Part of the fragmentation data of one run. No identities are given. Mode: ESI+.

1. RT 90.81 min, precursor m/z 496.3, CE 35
184.1 35
478.4 100

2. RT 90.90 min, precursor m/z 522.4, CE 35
184.0 100
504.4 63

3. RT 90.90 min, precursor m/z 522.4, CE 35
184.0 100
185.1 15
504.4 32
505.4 50

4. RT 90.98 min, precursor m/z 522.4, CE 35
184.0 100
185.0 20
504.6 14
505.4 62

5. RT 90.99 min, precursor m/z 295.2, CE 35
277.1 100

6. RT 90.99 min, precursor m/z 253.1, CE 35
102.7 8
127.0 10
129.0 11
140.7 8
151.0 100
151.9 15
164.9 8
177.0 9
179.0 10
193.1 13
195.0 9
197.0 9
207.0 20
217.0 15
225.1 23
235.0 98
238.2 27
253.0 43

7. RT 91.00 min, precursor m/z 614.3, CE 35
179.3 10
206.2 17
227.1 14
283.3 11
323.0 12
349.5 10
384.4 10
432.5 13
461.0 11
498.6 11
537.3 22
553.7 12
561.1 15
567.6 43
579.3 19
595.8 100
596.8 45
597.6 28

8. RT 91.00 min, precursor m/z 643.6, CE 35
224.9 19
303.4 19
323.3 21
330.3 19
335.4 59
369.3 32
413.4 21
457.2 20
495.9 33
508.6 25
581.4 28
588.3 24
599.7 20
601.4 25
608.4 28
625.4 100
626.2 31
629.7 24

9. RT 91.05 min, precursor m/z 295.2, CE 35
277.1 100

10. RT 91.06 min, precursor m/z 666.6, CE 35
235.3 36
261.1 46
313.1 46
507.4 43
546.3 60
551.4 62
579.4 34
596.9 30
604.1 46
608.3 58
612.9 39
616.9 69
620.4 65
623.3 82
630.4 59
648.1 83
648.8 100
649.7 47

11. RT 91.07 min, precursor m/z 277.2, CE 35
135.0 4
149.1 6
161.0 5
163.1 5
165.1 6
175.2 3
177.1 3
179.1 6
221.2 4
231.2 4
235.1 100
241.3 7
259.1 13

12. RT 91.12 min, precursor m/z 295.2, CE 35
277.2 100

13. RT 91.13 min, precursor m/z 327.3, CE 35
213.2 3
214.1 4
228.2 4
250.3 7
282.4 7
292.2 4
310.2 100

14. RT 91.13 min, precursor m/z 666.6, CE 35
255.3 14
311.4 16
313.2 16
355.1 16
420.5 14
424.5 17
428.9 15
458.2 18
486.2 16
501.2 15
525.7 15
536.1 15
606.4 20
620.5 42
630.5 24
631.1 15
648.3 100
649.3 56

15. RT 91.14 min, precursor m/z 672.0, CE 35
265.4 26
269.3 11
281.2 10
283.2 17
363.5 14
373.0 12
381.2 15
502.2 13
523.4 24
539.5 16
541.8 11
567.1 19
611.3 24
627.6 10
635.6 15
653.5 100
654.5 28
655.3 59

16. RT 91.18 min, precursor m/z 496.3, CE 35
184.0 39
478.4 100

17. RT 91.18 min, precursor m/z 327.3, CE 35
129.0 3
213.1 3
214.1 5
228.1 5
249.3 3
250.3 7
282.2 8
292.2 5
310.2 100

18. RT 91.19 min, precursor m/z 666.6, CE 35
305.1 18
335.6 11
407.3 13
536.6 11
538.3 15
540.1 22
586.2 13
592.4 12
599.7 13
607.4 20
608.6 26
617.3 14
620.1 37
620.8 11
622.3 12
643.9 11
648.2 100
649.3 36

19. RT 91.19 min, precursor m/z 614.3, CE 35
296.5 20
305.4 28
307.4 25
323.0 16
404.4 22
420.2 15
509.3 28
522.5 22
524.5 15
536.7 23
552.6 17
556.6 14
567.7 35
568.8 32
573.2 55
579.1 28
595.8 85
597.0 100

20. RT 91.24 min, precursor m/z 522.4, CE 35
184.1 100
504.4 68

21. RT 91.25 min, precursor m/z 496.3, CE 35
184.0 35
478.4 100

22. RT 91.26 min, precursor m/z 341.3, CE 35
121.0 3
134.9 3
173.0 4
187.1 4
247.2 4
295.2 3
305.2 4
323.2 100

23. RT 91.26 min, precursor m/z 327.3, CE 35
129.9 3
214.2 5
228.1 4
250.3 5
282.4 5
292.3 3
310.1 100

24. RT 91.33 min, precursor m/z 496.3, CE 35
184.0 36
478.4 100

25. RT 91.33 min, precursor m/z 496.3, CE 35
184.0 36
185.0 9
478.4 31
479.4 100

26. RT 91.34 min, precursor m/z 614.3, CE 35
291.2 17
371.2 15
403.1 13
452.0 16
504.4 13
507.7 12
550.2 24
554.3 19
565.1 12
566.3 12
567.9 38
573.2 16
578.3 23
595.6 30
596.5 100
597.3 29
601.0 12
606.1 13

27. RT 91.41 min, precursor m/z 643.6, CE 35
271.1 24
335.4 53
336.5 25
355.2 21
439.1 30
455.4 24
462.8 22
495.4 29
537.5 27
553.5 33
555.3 33
581.4 22
583.5 27
597.3 27
602.7 20
607.8 31
625.4 100
626.5 49

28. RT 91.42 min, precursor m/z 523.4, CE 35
184.0 91
185.1 27
265.2 4
419.2 3
435.2 3
463.3 5
465.4 5
504.6 9
505.4 100

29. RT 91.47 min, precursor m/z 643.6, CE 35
240.3 20
308.3 33
323.2 17
335.4 49
353.3 15
363.4 17
370.4 21
481.1 15
497.4 22
515.6 14
551.0 18
569.4 22
583.1 18
597.1 15
607.6 21
615.9 23
625.4 100
626.2 20

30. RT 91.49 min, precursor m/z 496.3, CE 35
184.0 35
184.9 13
478.4 23
479.4 100
480.2 5

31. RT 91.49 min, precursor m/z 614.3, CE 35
324.5 13
331.5 22
339.5 13
341.2 14
349.5 14
415.4 27
459.6 16
554.7 14
557.1 23
565.3 25
567.7 36
568.6 41
569.6 13
573.2 41
583.0 13
595.5 27
596.5 100
597.5 33

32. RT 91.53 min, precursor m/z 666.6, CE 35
271.3 39
283.3 52
322.7 93
359.9 47
475.1 45
520.3 44
550.5 42
552.3 59
571.5 56
597.0 43
599.6 51
615.1 44
621.1 39
630.3 64
635.9 89
636.6 59
648.5 86
649.7 100

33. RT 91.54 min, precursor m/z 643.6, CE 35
269.3 27
335.4 94
336.4 19
341.1 28
357.2 19
361.1 18
376.6 19
453.4 47
455.2 18
459.2 16
555.4 46
569.2 41
571.8 17
583.2 40
585.2 27
599.4 52
607.6 24
625.6 100

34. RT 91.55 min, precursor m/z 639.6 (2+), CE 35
287.0 14
335.3 11
341.2 10
357.5 10
369.4 34
371.3 27
387.2 34
389.3 74
406.7 42
423.5 10
527.4 10
551.4 11
579.7 18
593.1 16
605.3 10
611.6 23
621.3 100
621.9 25

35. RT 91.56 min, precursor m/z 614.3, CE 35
293.0 27
308.4 15
331.5 17
333.9 20
352.6 21
381.3 14
482.4 15
487.3 22
540.3 20
551.5 20
567.5 45
568.4 50
576.3 20
578.7 34
583.2 13
595.6 33
596.5 100
597.3 18

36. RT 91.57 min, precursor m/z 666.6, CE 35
296.3 24
310.3 18
311.4 29
350.2 19
460.7 19
494.2 50
513.1 23
535.0 24
566.6 32
574.6 27
581.3 18
588.6 16
608.4 43
617.6 47
625.1 21
648.5 100
649.4 86
657.4 40

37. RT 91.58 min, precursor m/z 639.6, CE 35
205.1 7
347.3 6
359.2 7
369.4 21
371.2 23
387.3 11
389.1 42
407.0 26
449.4 10
454.5 8
493.3 9
525.6 6
551.3 9
581.3 13
603.6 10
605.6 8
611.5 13
621.4 100

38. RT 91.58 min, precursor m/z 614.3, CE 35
221.0 16
306.5 15
307.4 20
324.7 39
368.4 18
374.6 22
463.1 24
468.4 14
494.4 19
519.3 17
520.4 14
533.2 18
542.1 28
555.2 15
568.2 62
579.2 25
596.2 100
597.3 44

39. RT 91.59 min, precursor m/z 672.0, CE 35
265.3 10
341.3 15
369.2 9
436.3 11
443.7 11
445.1 14
455.1 9
485.3 10
499.1 16
505.4 9
549.6 10
551.4 10
581.9 10
583.3 15
597.1 13
611.2 16
653.5 100
655.1 43

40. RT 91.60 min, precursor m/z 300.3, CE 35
254.4 3
259.0 4
282.2 100
283.2 8
286.1 13

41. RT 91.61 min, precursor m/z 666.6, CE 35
278.4 12
311.2 22
356.9 18
431.3 21
507.7 14
517.5 17
523.4 14
554.2 16
558.3 15
578.3 13
602.1 19
620.0 22
621.1 15
622.6 12
630.4 15
643.6 20
648.3 100
649.5 39

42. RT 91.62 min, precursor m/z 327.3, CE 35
130.0 3
213.2 3
214.1 6
228.2 6
250.2 9
282.2 6
292.2 5
309.5 8
310.2 100

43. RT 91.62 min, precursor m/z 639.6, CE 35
189.0 7
307.3 7
369.2 11
371.3 20
387.2 35
389.2 61
406.9 58
449.4 11
501.5 11
511.3 9
559.6 8
563.2 8
565.3 8
579.1 17
593.4 15
611.5 37
620.9 22
621.6 100

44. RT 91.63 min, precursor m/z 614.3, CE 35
283.4 12
307.5 15
309.1 23
332.3 19
414.2 13
509.3 15
519.7 13
547.5 16
550.6 16
568.2 100
572.3 41
573.2 15
577.7 34
581.5 12
585.5 17
595.7 33
596.4 52
597.3 41

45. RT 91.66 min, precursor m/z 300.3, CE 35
259.1 4
269.1 5
273.0 5
282.2 100
283.2 9
290.9 5

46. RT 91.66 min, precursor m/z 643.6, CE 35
223.1 22
309.2 22
321.2 20
335.4 47
337.3 24
365.3 18
393.2 18
411.0 23
437.4 19
470.7 19
513.2 19
557.3 18
583.2 22
585.6 28
594.4 21
599.3 24
625.4 100
626.3 25

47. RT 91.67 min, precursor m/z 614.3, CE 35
193.0 29
221.0 24
283.1 40
305.4 19
349.3 36
385.5 19
390.4 21
441.0 43
461.2 24
482.3 20
508.7 22
526.4 19
568.0 81
573.3 27
578.0 57
595.5 47
596.2 100
597.2 96

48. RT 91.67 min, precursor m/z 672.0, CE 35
274.8 18
311.3 27
360.9 13
393.5 16
419.3 17
483.2 19
499.4 14
523.4 13
551.2 15
583.4 14
594.3 17
597.4 41
625.6 23
636.1 41
653.3 100
653.9 45
654.7 32
655.4 29

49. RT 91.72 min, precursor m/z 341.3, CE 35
301.1 4
307.3 4
325.3 100

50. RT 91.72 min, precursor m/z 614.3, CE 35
233.0 15
325.4 21
355.3 15
390.3 21
441.7 39
444.1 31
520.1 16
553.0 18
565.4 22
568.0 80
568.6 42
569.5 27
572.1 16
578.8 39
581.1 20
583.4 19
596.3 100
597.2 94

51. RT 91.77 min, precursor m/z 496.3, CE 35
184.0 33
478.4 100

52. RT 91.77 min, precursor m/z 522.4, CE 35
184.1 100
504.4 89

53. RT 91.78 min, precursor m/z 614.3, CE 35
283.3 37
305.3 42
322.8 40
460.5 34
486.4 46
540.3 32
547.5 38
553.4 35
554.6 47
555.6 40
560.5 31
568.1 90
572.7 95
577.0 36
578.0 30
578.9 100
595.7 59
596.6 94

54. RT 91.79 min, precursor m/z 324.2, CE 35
212.0 3
268.1 100

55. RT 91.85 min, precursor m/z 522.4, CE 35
184.0 91
504.4 100

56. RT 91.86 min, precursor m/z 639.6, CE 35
287.4 11
301.2 10
369.3 14
371.3 31
387.2 43
388.7 20
389.4 100
390.1 9
407.1 22
429.6 9
451.6 9
459.5 9
467.4 9
581.8 11
593.3 12
611.5 15
621.5 90
622.2 19

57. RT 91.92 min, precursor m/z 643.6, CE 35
223.2 23
332.2 27
335.6 48
336.8 21
355.1 20
361.0 18
452.5 18
499.2 21
555.2 23
567.5 39
580.6 18
583.3 25
585.7 30
597.3 27
607.7 27
625.1 100
625.8 75
643.8 26

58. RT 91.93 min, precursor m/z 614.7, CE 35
307.4 42
339.1 26
342.5 19
367.0 21
415.3 21
425.4 31
467.8 24
540.2 19
552.7 24
567.9 35
568.5 39
570.3 27
572.1 30
572.9 35
578.1 26
579.2 89
596.2 60
597.2 100

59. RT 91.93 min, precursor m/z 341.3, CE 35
173.0 4
247.1 4
305.3 4
323.2 100

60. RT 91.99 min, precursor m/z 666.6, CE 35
197.1 20
311.3 21
318.8 30
327.9 19
338.4 19
399.3 20
405.5 21
433.6 20
446.6 19
460.2 23
547.4 25
579.6 37
606.7 19
610.5 45
630.5 19
633.6 21
648.3 100
649.4 39

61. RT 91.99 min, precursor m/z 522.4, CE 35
184.1 100
462.4 3
504.4 94
505.3 13

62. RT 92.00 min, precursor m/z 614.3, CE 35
305.7 18
306.3 17
315.3 13
327.4 15
351.2 12
417.3 15
457.3 10
459.5 12
540.3 15
552.7 14
557.5 11
567.7 23
568.3 37
577.0 12
578.3 23
579.4 19
596.0 100
597.3 70

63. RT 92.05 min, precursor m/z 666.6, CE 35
458.6 10
461.4 12
482.9 9
486.1 9
508.1 26
522.5 11
533.7 13
550.6 17
552.9 12
562.6 11
566.4 12
594.3 10
606.3 15
608.0 15
609.1 9
616.7 9
620.6 20
648.3 100

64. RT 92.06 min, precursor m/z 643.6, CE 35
335.3 28
336.5 10
339.2 8
367.5 12
379.0 17
391.1 9
475.4 15
483.4 10
513.6 15
527.0 9
569.5 17
577.4 15
597.5 16
602.2 9
607.4 8
608.3 14
625.4 100
626.7 9

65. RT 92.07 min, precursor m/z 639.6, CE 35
323.2 14
367.3 11
369.4 16
371.3 12
387.1 9
388.8 13
389.4 44
406.9 29
419.2 8
430.0 8
431.8 9
438.4 6
547.5 7
551.2 10
603.9 7
611.6 15
621.5 100
622.6 18

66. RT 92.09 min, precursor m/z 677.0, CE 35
281.2 25
305.4 32
311.2 38
331.4 32
357.3 29
417.2 28
443.4 35
541.0 27
589.5 31
591.5 26
603.4 38
617.4 62
623.7 55
630.3 36
631.1 29
640.7 33
658.4 100
659.5 89

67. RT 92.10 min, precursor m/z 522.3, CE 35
181.3 3
184.0 100
503.4 9
504.4 72
505.2 21

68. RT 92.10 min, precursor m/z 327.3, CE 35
128.9 4
213.2 4
214.0 5
228.1 5
250.2 7
282.2 7
292.4 5
309.2 9
310.2 100

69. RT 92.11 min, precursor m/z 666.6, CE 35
236.7 10
301.3 10
411.2 10
434.3 10
461.4 11
480.2 13
512.3 10
556.1 11
562.4 11
564.5 10
574.4 11
585.6 13
590.8 17
592.5 11
630.3 12
632.4 13
648.5 100
649.5 11

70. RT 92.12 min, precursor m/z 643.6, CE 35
263.3 25
293.1 24
307.9 25
335.6 100
353.3 25
399.1 24
457.3 27
555.3 58
569.3 24
583.5 25
585.5 30
597.9 29
608.3 27
611.0 33
625.2 81
625.9 31
626.6 61
644.0 56

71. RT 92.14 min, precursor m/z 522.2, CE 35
184.1 100
296.2 6
316.5 4
337.3 4
433.5 5
437.4 4
441.0 3
460.6 4
468.3 4
476.5 3
478.0 5
480.8 11
481.4 4
503.6 8
504.5 94
505.2 27

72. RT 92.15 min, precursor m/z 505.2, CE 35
244.9 9
263.0 31
268.3 7
309.5 11
335.1 7
357.3 10
363.2 11
381.1 11
383.1 43
399.2 35
431.2 14
443.7 8
445.3 16
447.4 17
456.0 7
486.6 29
487.3 100
496.6 9

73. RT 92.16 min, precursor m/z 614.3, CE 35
237.1 16
267.1 14
306.2 31
306.9 21
325.0 22
413.4 14
426.0 19
481.7 16
483.4 14
496.4 13
509.5 18
525.2 18
547.3 15
553.9 24
570.4 58
573.1 26
595.6 63
596.7 100

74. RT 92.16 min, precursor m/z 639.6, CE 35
249.2 9
275.3 10
337.3 11
369.1 17
371.5 20
387.2 11
388.8 9
389.4 54
406.8 25
407.4 10
507.4 10
551.4 10
565.4 19
593.3 24
603.6 19
611.6 36
621.4 100
622.4 16

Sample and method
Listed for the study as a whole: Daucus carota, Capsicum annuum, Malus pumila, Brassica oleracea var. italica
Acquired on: LTQ-FT (Thermo Fisher Scientific)
Run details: tissue: peeled fruit; organism: Citrus sinensis; isolate: KDRI2022_SE62_KP011
Study: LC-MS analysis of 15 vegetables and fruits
